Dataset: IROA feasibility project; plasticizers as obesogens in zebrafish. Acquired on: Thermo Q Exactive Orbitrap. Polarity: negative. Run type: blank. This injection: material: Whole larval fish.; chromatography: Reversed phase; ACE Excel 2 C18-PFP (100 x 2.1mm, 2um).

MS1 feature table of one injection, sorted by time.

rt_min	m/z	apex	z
0.68	921.364	1.6e5	-
0.68	342.779	1.3e5	-
0.68	866.415	1.2e5	-
0.68	978.320	1.2e5	-
0.68	540.642	1.1e5	-
0.68	834.432	1.8e5	1
0.68	891.386	1.6e5	-
0.68	505.652	1.5e5	-
0.68	859.395	1.5e5	-
0.68	775.466	1.4e5	-
0.68	535.628	1.3e5	-
0.68	973.304	1.2e5	-
0.68	980.326	1.0e5	-
0.69	718.510	1.7e5	-
0.69	692.533	1.6e5	-
0.69	776.470	1.5e5	-
0.69	888.376	1.4e5	-
0.69	714.499	2.0e5	-
0.69	509.644	1.9e5	-
0.69	715.517	1.9e5	-
0.69	713.495	1.8e5	-
0.69	631.575	1.8e5	-
0.69	537.624	1.1e5	-
0.69	518.656	1.1e5	-
0.70	576.612	1.8e5	-
0.70	536.626	1.5e5	-
0.70	915.004	1.2e5	3
0.70	586.577	1.6e5	-
0.70	474.652	1.5e5	-
0.70	820.403	1.4e5	-
0.70	879.367	1.3e5	-
0.70	472.655	1.7e5	-
0.70	471.658	1.2e5	-
0.70	334.747	1.2e5	-
0.70	913.667	1.2e5	-
0.70	216.834	1.1e5	-
0.70	276.789	1.1e5	-
0.70	475.649	5.2e4	-
0.71	531.611	1.7e5	-
0.71	530.613	1.6e5	-
0.71	532.610	1.5e5	-
0.71	703.487	1.4e5	-
0.71	941.311	1.3e5	-
0.71	940.312	1.3e5	-
0.71	473.652	1.2e5	-
0.71	939.315	1.2e5	-
0.71	942.311	1.7e5	1
0.71	644.531	1.4e5	-
0.71	533.608	1.2e5	-
0.71	529.615	9.2e4	-
0.71	392.707	1.6e5	-
0.72	342.804	4.7e4	-
0.72	346.799	4.0e4	-
0.72	344.801	7.2e4	-
0.72	460.718	5.0e4	-
0.72	402.760	4.8e4	-
0.72	404.757	4.3e4	-
0.72	172.844	2.0e5	-
0.72	96.969	9.3e4	-
0.72	189.989	7.5e4	-
0.72	171.847	5.3e4	-
0.72	148.891	4.7e4	-
0.72	167.853	4.1e4	-
0.73	153.869	1.1e5	-
0.73	172.830	1.1e5	-
0.73	158.847	1.0e5	-
0.73	168.836	8.5e4	-
0.73	155.866	8.2e4	-
0.73	166.833	6.3e4	-
0.73	82.953	6.1e4	-
0.73	174.828	5.9e4	-
0.73	220.939	5.2e4	-
0.73	174.840	5.1e4	-
0.73	223.067	4.8e4	-
0.73	161.842	4.2e4	-
0.73	166.854	3.8e4	-
0.73	186.842	3.6e4	-
0.73	138.875	3.4e4	-
0.73	191.986	2.9e4	-
0.73	173.843	2.4e4	-
0.73	211.971	2.2e4	-
0.73	235.973	2.0e4	-
0.73	244.972	4.2e4	-
0.73	132.868	4.1e4	-
0.73	236.969	2.8e4	-
0.73	206.789	2.1e4	-
0.73	204.791	1.9e4	-
0.74	178.834	1.8e5	-
0.74	176.836	1.6e5	-
0.74	223.848	6.9e4	-
0.74	221.851	6.1e4	-
0.74	180.831	5.3e4	-
0.74	148.990	5.1e4	-
0.74	178.878	3.2e4	-
0.74	225.845	3.2e4	-
0.74	118.051	2.5e4	-
0.74	222.853	1.7e4	-
0.74	200.001	1.7e4	-
0.74	72.992	2.0e5	-
0.74	78.918	1.2e5	-
